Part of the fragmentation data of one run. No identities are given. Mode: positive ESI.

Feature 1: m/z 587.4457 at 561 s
158.9608/10
171.1263/9
186.1381/10
223.1181/9
225.0874/8
226.9542/14
243.9490/11
249.1362/10
276.9330/9
289.1296/9
309.2054/11
340.7680/9
345.2241/10
358.6831/10
362.9491/12
365.3094/9
376.3040/10
382.8383/10
385.2826/11
391.2393/9
397.3091/11
414.6510/9
435.5267/9
447.3177/10
482.3892/10
504.2997/9
523.1449/10
540.2706/9
541.4030/10
548.3542/9
549.1421/13
565.1178/9
583.8204/9
584.8835/9
585.5335/11
587.4428/100

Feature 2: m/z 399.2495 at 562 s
163.0546/7
171.0043/8
205.1881/8
219.0617/8
223.1157/6
269.2152/8
333.1773/8
396.4405/6
397.2146/6
397.2892/5
397.3287/18
397.4619/6
399.2500/100

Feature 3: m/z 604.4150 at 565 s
103.0396/6
158.9714/6
159.9716/9
179.1274/7
193.0522/6
195.0344/7
226.9523/9
228.0208/6
250.0110/7
273.1614/6
274.1589/6
287.1745/8
299.2787/6
300.1021/8
310.8955/8
312.8636/6
313.2299/6
319.0507/9
336.9298/6
359.9594/7
385.1862/8
385.2448/11
398.9100/5
399.2400/6
425.9251/6
430.9121/6
469.9231/7
472.9478/7
488.7804/6
555.0781/6
594.8327/6
595.6776/7
601.3761/7
602.4434/6
604.4180/100

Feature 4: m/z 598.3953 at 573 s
113.0660/10
184.9863/9
189.1235/9
210.1178/13
220.9331/8
221.1165/9
221.9281/9
226.9524/14
231.1173/10
235.1252/8
249.9541/9
271.2664/10
277.1356/14
283.2317/8
309.0905/8
320.1924/12
372.1698/11
392.9700/8
395.1270/8
399.2473/20
400.2598/11
409.2392/10
427.1577/10
461.2781/9
463.2464/9
479.3091/8
483.7592/8
559.5689/13
561.3781/10
585.4046/8
587.4095/10
587.8919/8
595.3681/8
595.9146/12
596.4301/19
598.3979/100

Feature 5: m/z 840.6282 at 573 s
165.1323/9
226.9507/29
242.2107/32
243.2148/6
270.2432/22
271.2645/6
298.2726/7
304.2775/6
358.2919/6
363.9344/6
383.7614/8
399.2522/30
426.0437/7
430.9177/10
461.2952/9
464.3731/100
465.3723/39
466.3802/15
466.5323/56
467.3806/15
467.5367/19
468.5478/11
468.8488/7
469.2781/11
498.9228/9
566.8862/9
577.5487/7
583.4801/6
586.9224/7
625.3975/7
635.9011/7
643.1030/7
651.4173/6
652.4025/9
714.8330/9
836.5653/7

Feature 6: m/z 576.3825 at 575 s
124.0805/9
133.0811/8
173.1161/8
226.9578/8
242.1931/8
273.8982/10
291.1877/7
331.1350/8
362.9402/9
371.1542/8
399.2478/7
442.8703/16
443.3118/8
498.4183/9
505.4899/7
507.1322/8
548.2898/8
565.3883/10
573.3839/16
573.4807/7
573.9044/16
574.4104/15
576.3834/100

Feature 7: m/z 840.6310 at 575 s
214.1828/9
216.1785/7
226.9500/29
227.9549/10
242.2129/13
243.2061/8
270.2454/13
271.2477/9
298.2722/19
326.8683/7
357.1700/7
365.2377/8
399.2438/21
400.2595/13
430.9187/9
447.8952/8
463.1691/7
464.3690/100
465.2916/7
465.3772/47
466.3814/14
466.4428/8
466.5308/33
467.5351/16
470.2933/11
471.3134/15
472.9470/8
498.9294/7
550.8091/7
566.8843/9
625.3855/7
634.8801/10
702.9529/7
706.5319/8
791.1993/8
838.4862/7

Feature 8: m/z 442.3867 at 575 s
85.0549/8
142.0598/6
214.1764/15
215.1497/7
226.9458/6
238.9551/6
242.2112/12
243.2158/7
244.2105/5
270.2426/9
273.1050/7
298.2722/15
300.2705/6
307.0295/6
315.1766/7
316.2783/5
328.9332/7
339.0953/6
350.9575/6
391.2556/8
397.2144/6
399.2500/100
400.2493/32
400.3620/8
401.2513/7
406.2170/6
408.2372/6
409.3517/6
440.1163/6
440.3154/5
442.3832/4

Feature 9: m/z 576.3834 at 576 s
171.0875/4
211.0274/5
220.9436/7
226.9496/7
251.0564/4
287.1605/4
300.8779/4
311.1407/4
362.9168/4
366.1321/4
399.2481/4
408.2292/4
418.8648/4
424.8942/4
434.6722/5
439.2567/4
464.3649/4
472.4062/4
473.3713/4
482.7703/4
493.2689/5
507.1328/4
540.7573/5
549.6841/4
553.3109/4
556.8322/4
565.3810/11
572.4375/4
573.3920/8
573.7429/4
573.9013/8
574.3532/5
574.3997/11
574.4496/10
576.3837/100

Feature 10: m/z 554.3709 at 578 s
166.0879/9
200.9600/11
226.9524/9
254.2933/9
277.1859/14
284.9263/8
298.1645/8
305.9189/12
352.8998/8
355.3041/9
362.9330/8
399.2639/6
417.2404/16
417.3643/8
420.9090/9
420.9947/9
430.9470/9
452.4199/10
483.3095/8
483.5546/10
486.3419/9
489.3529/9
492.3954/10
507.3633/9
509.4724/9
515.3153/8
517.2643/9
543.3580/9
543.8794/14
551.3684/8
551.4506/8
551.6376/8
552.3824/5
552.6383/9
554.3715/100

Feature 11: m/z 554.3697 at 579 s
144.0717/7
195.0930/5
210.1155/5
226.9519/6
231.1179/5
231.1693/5
241.0709/5
243.1457/5
277.1430/4
358.2665/4
371.1656/5
389.2831/5
406.8644/5
410.0580/4
420.8806/5
421.2318/4
446.8274/6
481.2730/5
493.2792/5
497.0568/4
502.4758/5
524.3314/5
528.4958/5
529.0037/5
543.3815/5
543.8856/4
544.3794/4
551.2219/4
551.3341/5
551.3806/5
551.4949/5
551.7173/6
551.8873/18
554.3734/100

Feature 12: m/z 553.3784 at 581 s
119.9567/7
133.0859/8
148.0569/8
185.1353/7
226.9510/4
239.9902/6
272.2016/7
280.2755/7
288.9206/9
374.8818/6
388.8466/7
416.2829/6
419.3542/7
420.8798/6
443.7818/9
452.4180/6
455.0293/6
485.3937/7
485.9287/6
509.7862/7
519.3523/7
533.3822/4
538.4787/7
542.8796/6
543.8862/7
550.2214/6
550.6356/11
551.1526/5
551.3806/10
551.6232/10
553.3807/100

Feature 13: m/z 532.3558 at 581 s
131.0709/6
134.1787/7
141.1293/7
158.9638/8
175.0857/6
175.9981/7
220.9865/6
226.9464/8
232.1412/9
234.1803/7
237.2296/7
256.0956/7
270.1958/8
305.8976/6
307.1554/6
332.8034/9
358.2809/10
363.1985/7
395.2279/8
398.1754/7
399.2555/16
400.2491/6
404.2225/9
427.1991/6
460.7828/8
464.3868/7
483.4182/6
500.3714/7
521.3659/9
521.8682/16
525.2696/6
528.4399/6
529.3873/9
529.5384/6
529.7995/7
532.3567/100

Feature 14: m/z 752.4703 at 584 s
117.0861/4
163.0803/4
179.8848/5
216.0445/4
216.1421/13
235.9595/5
244.9363/4
245.1669/6
273.1616/5
331.7374/8
357.1597/4
368.2495/4
373.2041/5
375.8848/4
397.2245/5
399.2290/5
441.3165/5
452.9649/4
461.2449/5
466.2421/5
496.8391/5
536.3940/5
537.2425/5
537.3487/15
538.3431/15
538.3871/6
563.3484/15
587.6953/5
612.2333/5
677.9175/5
687.3864/5
709.4016/5
735.5101/5
748.9673/5
750.5431/9
752.4776/100

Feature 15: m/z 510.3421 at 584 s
125.1316/6
158.9626/6
166.0879/5
182.2011/5
221.0045/6
263.8483/5
270.9950/6
276.1531/7
286.0494/8
306.9326/7
313.1632/6
329.2410/6
330.2384/8
343.2426/7
351.1934/9
358.7713/8
365.2348/5
373.1657/6
373.1964/7
375.2137/6
399.2487/12
400.2549/7
444.8731/5
472.1739/6
477.3427/5
492.5433/6
499.3442/8
499.8558/6
507.4392/13
507.8655/6
508.3770/6
508.4444/8
508.5823/52
508.7854/6
510.3443/100

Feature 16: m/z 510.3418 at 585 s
97.0994/3
108.8711/3
162.9707/3
185.1325/3
186.1222/3
226.9759/3
232.1258/3
284.1401/3
331.7403/3
373.1880/3
373.2149/3
374.2180/3
374.8199/3
393.9728/3
399.2515/11
400.2468/4
411.2596/3
413.2617/11
413.3156/3
414.2635/5
415.0937/3
436.3295/3
440.3336/3
444.8638/3
450.8486/3
469.1333/3
489.9861/4
499.8459/3
507.4451/6
508.3557/3
508.4434/7
508.5815/51
510.3419/100

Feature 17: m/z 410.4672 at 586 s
136.0013/67
137.1363/64
143.1103/64
159.1368/100
175.0145/90
184.8943/64
213.1607/90
259.2389/79
270.3102/64
277.1191/72
323.2266/60
368.9900/78
371.1716/69
390.2959/69
393.3487/48
408.2816/69

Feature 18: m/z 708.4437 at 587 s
125.0958/2
158.9605/3
217.1443/4
283.2452/2
286.1936/2
298.1365/2
319.2282/2
329.2555/2
331.2042/2
360.2725/2
367.2833/2
369.2693/2
371.1571/2
398.2109/2
403.2466/2
413.2628/4
414.2833/2
461.3424/2
492.3106/2
493.3108/13
494.3136/4
495.3116/2
519.3296/13
520.3297/7
538.2753/2
560.8881/2
573.3143/2
573.4621/2
630.9526/2
653.3943/2
687.3278/2
704.4827/2
705.4446/3
705.4926/2
706.4892/11
708.4475/100

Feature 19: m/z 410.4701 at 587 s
186.2200/29
244.0770/29
248.9075/23
323.2339/29
329.2512/33
341.2302/25
352.2901/26
359.2495/24
371.1582/27
375.3712/25
395.0876/24
405.2794/26
410.4667/100

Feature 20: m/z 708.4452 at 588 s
216.1404/2
217.1405/1
218.1059/1
218.1385/1
219.1417/1
226.9512/1
273.3361/1
327.8451/1
353.2366/1
411.2517/1
413.2650/7
414.2690/1
415.2646/1
445.9360/1
492.6783/1
493.3149/8
494.3156/4
519.3297/9
520.3320/3
521.3274/1
521.3580/1
705.4879/1
706.4861/2
708.4501/100

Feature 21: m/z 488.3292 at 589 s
139.0309/8
153.0384/8
208.0493/10
210.1183/9
226.9525/16
233.2224/10
246.1901/8
283.9765/8
301.0203/9
315.1518/7
319.1294/9
320.2859/7
329.1653/8
351.2084/8
351.2831/10
351.7159/14
365.1399/8
377.3797/10
401.2318/7
413.2697/31
433.3053/8
442.4044/10
469.4104/8
477.3399/11
477.8475/10
484.3428/11
485.2899/10
485.3185/8
485.3799/16
486.3390/11
486.3992/9
486.5054/8
488.3338/100

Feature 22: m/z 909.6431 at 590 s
200.9487/6
204.1009/7
226.9511/15
229.0981/6
232.8971/5
263.1376/8
269.8757/6
279.2274/7
286.2513/6
288.9210/5
296.2432/5
306.9012/6
337.1237/5
362.4371/6
362.9216/11
370.1921/5
401.2117/5
413.2719/15
453.2953/5
495.5638/5
498.9036/11
516.3278/6
518.4599/6
522.5950/51
523.3928/10
523.6021/22
635.3405/6
639.3800/5
702.8593/9
771.8514/6
772.8857/5
839.5226/6
850.5667/5
895.2861/6
905.7673/5
909.6450/100

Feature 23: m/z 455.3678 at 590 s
105.0718/7
166.9637/6
180.9862/8
187.0387/7
252.8815/7
264.1296/7
277.1130/7
326.0924/6
371.1635/5
411.1708/7
413.2654/100
413.3459/9
414.2704/63
415.2743/9
431.2982/6
452.7785/9
453.1851/8
455.3679/20

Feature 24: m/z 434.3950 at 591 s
114.0927/5
127.1476/6
149.0263/6
156.1809/6
168.0376/5
181.0155/5
184.8902/6
212.2003/5
226.9527/12
227.9544/9
228.9624/5
229.9602/5
238.9063/5
252.8802/11
288.9174/7
307.6685/6
320.8630/5
321.8617/5
332.7056/5
347.1656/6
349.8443/5
365.0558/5
368.8835/6
368.9561/5
377.2207/5
377.3599/5
388.8476/5
393.2823/6
395.1039/6
398.8470/6
404.1987/4
416.2993/4
431.2772/5
432.2233/5
432.3828/8
434.3979/100

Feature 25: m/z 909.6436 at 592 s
158.9656/16
159.1195/8
186.8889/7
226.9516/32
227.9577/8
243.9467/6
257.2722/7
288.9241/7
362.9244/12
385.8896/9
415.2605/7
433.2509/7
449.4009/7
466.5425/8
499.3883/7
507.7979/7
514.3711/9
522.4140/7
522.5946/100
523.5945/23
578.4729/7
582.7072/8
586.3303/8
634.8598/12
702.8593/8
703.8693/10
707.5364/7
766.4749/7
770.8483/9
782.6758/8
783.4499/7
802.2447/7
812.5876/7
832.7256/7
872.6179/7
909.6512/67

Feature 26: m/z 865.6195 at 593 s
196.0558/9
211.1458/10
226.9479/7
252.8766/16
269.9566/7
288.9205/8
353.1305/8
356.9103/8
371.8354/7
398.8977/10
403.8297/9
411.0202/7
413.2643/19
414.2746/12
420.3158/7
430.8877/9
431.2266/7
439.3105/8
456.8326/9
472.3521/9
474.3023/8
474.3594/9
477.0238/7
479.3957/7
480.5574/15
498.8935/8
571.4565/8
596.7452/8
629.4279/8
663.4277/7
695.9363/8
786.4142/9
797.5372/7
849.4267/8
863.6295/8
865.6172/100

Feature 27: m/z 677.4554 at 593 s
127.1518/10
182.1119/7
200.9622/8
219.0643/10
223.1481/7
226.9516/7
246.1673/7
252.8822/7
255.2104/8
272.1551/8
278.1334/7
284.1800/7
285.2008/7
286.3077/7
289.1426/8
291.1162/8
329.2327/7
350.0109/11
369.2496/10
373.2029/10
394.2646/7
395.2730/9
417.1271/7
430.3261/8
465.2355/7
477.6543/8
495.2640/7
499.8630/7
510.8552/7
544.3541/10
592.4504/7
606.3561/8
643.4252/9
674.4975/12
675.4608/14
677.4550/100

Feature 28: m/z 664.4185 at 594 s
96.0530/7
158.9604/7
194.0571/7
217.1456/8
226.9541/7
230.1079/8
255.1186/7
276.1675/8
277.1382/10
277.1733/13
278.1703/7
278.1958/8
278.3131/7
312.3039/8
362.9291/7
362.9557/7
365.1771/7
449.2847/46
450.2958/12
451.2863/8
465.2254/9
475.3060/20
476.3057/12
477.3114/7
494.3394/7
503.1975/6
519.2931/7
524.8589/6
545.1306/8
549.3019/7
648.7072/7
658.3840/10
661.4400/20
662.4796/16
662.5883/7
664.4221/100

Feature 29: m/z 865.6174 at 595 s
158.9687/6
178.0979/7
200.9596/6
206.1071/7
270.0976/7
312.8528/8
352.8206/6
378.2414/9
381.3675/5
389.8675/6
413.2623/19
415.2803/5
449.3076/6
470.9326/5
472.9084/5
473.4019/6
475.3556/8
476.4248/6
480.4994/7
480.5555/14
481.5470/6
548.4160/6
566.8854/7
584.8945/6
599.1500/6
600.7831/6
627.4780/7
630.8776/9
641.4841/6
660.8154/11
696.8564/6
745.4353/8
755.7731/7
847.5032/7
862.6816/7
865.6208/100

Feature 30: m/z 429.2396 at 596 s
69.0152/7
113.1314/8
158.9157/5
158.9643/23
175.0177/5
177.1083/7
184.8994/7
218.1050/6
226.8017/8
226.8826/8
226.9514/100
227.9636/7
228.9557/6
244.9572/7
253.8927/9
260.0947/8
284.8009/6
302.7203/8
316.1876/6
326.8212/7
329.2398/6
348.1294/5
352.6818/6
356.6856/8
365.0776/7
389.2776/7
392.2202/8
396.3181/6
401.2422/9
410.6812/6
419.2718/7
420.2667/8
426.4566/6
427.2962/20
427.4007/7
429.2396/55

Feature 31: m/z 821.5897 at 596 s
184.8967/8
218.9229/7
219.1055/7
226.9501/12
269.1559/6
306.7154/7
312.2611/8
327.1775/6
328.0960/6
360.1434/6
413.1774/6
413.2695/18
427.2311/6
427.2722/13
428.1448/8
428.2971/7
429.2381/100
430.2426/23
431.2375/18
432.2401/8
432.2726/7
432.3775/7
434.3191/6
434.3979/19
435.3478/11
475.5383/7
518.2587/7
570.2581/6
587.2543/7
685.4077/6
758.0057/7
759.3762/6
770.8427/6
818.5693/6
819.5016/6
821.5947/84

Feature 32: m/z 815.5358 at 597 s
137.0615/8
149.1361/7
158.9611/11
226.9515/12
231.0988/8
287.9600/8
311.1859/7
311.9306/8
315.1621/9
330.0998/8
337.1408/7
362.9306/8
371.2254/9
381.2969/7
399.2832/9
413.2666/48
414.2687/28
415.2830/14
425.2656/46
425.5001/7
425.7885/8
426.1828/7
426.2634/16
427.2772/17
427.3257/8
428.2777/12
429.2411/100
430.9165/10
442.8757/8
466.5326/7
478.3111/7
481.5418/8
512.8587/7
544.8880/8
582.7632/7
787.0615/8

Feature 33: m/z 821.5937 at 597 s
130.0903/4
130.9975/5
163.9091/5
202.9586/5
226.9561/8
269.8646/5
281.1148/5
318.0585/5
329.2574/5
355.7565/4
362.9774/4
395.2487/5
413.2641/10
414.2758/8
415.2710/7
426.2820/5
427.2834/7
428.4573/5
429.2405/49
430.2417/23
431.2372/19
435.3312/8
435.4018/5
447.4142/5
549.2957/7
554.3774/6
572.4028/6
604.8027/5
665.3761/5
670.1949/5
684.2820/4
732.4172/5
786.5384/8
818.9507/4
819.3893/5
821.5945/100

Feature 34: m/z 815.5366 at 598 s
158.9580/9
220.9266/10
241.9387/9
313.1371/9
329.1708/8
329.2358/8
339.8940/9
356.2747/8
413.2623/75
414.2726/21
423.2989/9
425.2642/84
426.2644/27
427.2780/48
428.2986/8
429.2376/100
430.2480/11
431.2430/8
447.3511/9
481.2531/8
482.3014/8
485.2956/9
487.9560/8
499.8801/9
509.3577/8
540.8671/8
550.3596/8
563.3116/9
623.2559/11
663.3550/9
679.0185/8
733.2415/9
772.6165/10
786.5191/9
787.0383/8
799.7013/8

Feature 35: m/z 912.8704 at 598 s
81.9829/10
116.0541/8
118.0544/9
171.0533/9
171.8689/10
172.1152/39
173.1188/9
175.1220/12
218.1029/26
226.9458/11
314.1768/10
337.9265/9
367.7362/10
390.2122/9
439.1309/14
440.1501/9
441.1312/12
442.1345/22
485.1253/45
486.1153/30
487.1175/48
488.1208/31
489.1182/33
506.4128/11
521.1799/8
521.4534/11
522.5953/100
523.5993/31
524.5914/10
527.3987/26
529.2527/8
681.3771/10
799.8364/9
823.2106/9
909.6432/18
910.6459/10

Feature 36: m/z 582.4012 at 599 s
158.9596/9
172.1122/9
191.1708/8
194.1209/11
215.1587/7
226.9520/10
253.2625/8
254.0581/8
270.9782/9
279.9590/7
320.8616/10
321.1548/10
364.2764/8
382.2620/7
388.2749/7
413.2623/15
414.2833/9
442.8598/8
444.8598/7
447.3609/9
453.4246/9
493.5567/10
496.9892/8
508.2056/10
510.7841/8
529.4283/8
535.0620/9
536.5798/7
544.4757/7
551.3890/7
555.3871/7
558.3035/7
564.5657/9
579.4369/8
579.9141/7
582.4005/100

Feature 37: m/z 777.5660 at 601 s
115.1428/5
158.9635/5
191.0275/5
215.1393/5
216.1433/4
220.9329/4
226.9447/7
233.1699/4
244.9200/4
252.1580/5
263.9251/5
307.1863/5
336.9254/4
343.6621/4
362.9325/4
368.8827/4
385.1944/4
385.2383/4
389.2504/5
393.2977/18
413.2589/9
414.2617/6
415.1744/4
415.2596/4
462.3641/5
476.3244/5
476.8501/6
479.3392/4
551.7481/5
606.5278/4
624.4649/4
719.8428/4
763.7043/5
774.4999/8
774.8810/4
777.5707/100

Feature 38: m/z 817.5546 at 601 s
158.9648/3
162.0952/3
166.0387/2
171.0119/3
226.9476/4
256.2895/3
301.1395/6
325.9477/2
363.9038/2
388.8711/4
412.9957/3
413.2654/100
413.3638/3
414.2711/29
415.2683/5
418.2810/3
422.2276/2
423.8076/3
425.2659/28
426.2691/10
427.2805/90
428.2846/31
428.7537/2
429.2390/42
429.2835/5
429.3772/2
430.1694/2
430.2440/7
430.9077/4
431.0284/2
456.8177/3
480.0846/3
554.2754/3
747.4899/2
811.9620/3
815.5437/5

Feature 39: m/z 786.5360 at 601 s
116.9910/7
158.9635/7
182.8943/7
186.1247/10
218.1022/9
226.9488/16
233.1699/8
242.9224/10
250.1112/7
254.7466/7
308.9118/8
386.4676/7
393.2951/100
394.2968/31
395.3069/7
399.2481/28
413.2649/54
414.2682/22
417.2614/7
437.1817/7
514.2617/7
538.8381/7
543.3704/8
546.3621/7
561.0476/8
583.8884/12
595.2198/7
615.4958/9
648.8029/8
651.8632/9
673.7662/7
718.8394/8
723.3980/7
783.5114/16
784.5795/7
786.5347/52

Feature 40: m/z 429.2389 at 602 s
109.1035/7
158.9598/4
159.0761/4
184.8910/4
188.9861/5
198.1840/5
226.9496/17
227.9506/4
247.2015/6
283.2677/4
309.6741/4
360.3233/15
361.3277/3
362.3264/5
388.9472/4
391.2151/4
395.2563/5
397.2610/5
399.0599/4
410.3176/4
413.2625/5
426.2621/6
426.2971/4
427.2817/100
429.2388/7

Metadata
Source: Cyanobacteria
Acquired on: maXis
Preparation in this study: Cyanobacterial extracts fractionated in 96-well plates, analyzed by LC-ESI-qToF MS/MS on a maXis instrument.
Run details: method: LC-ESI-qToF MS/MS, maXis
Title: Cyanobacteria
Accession: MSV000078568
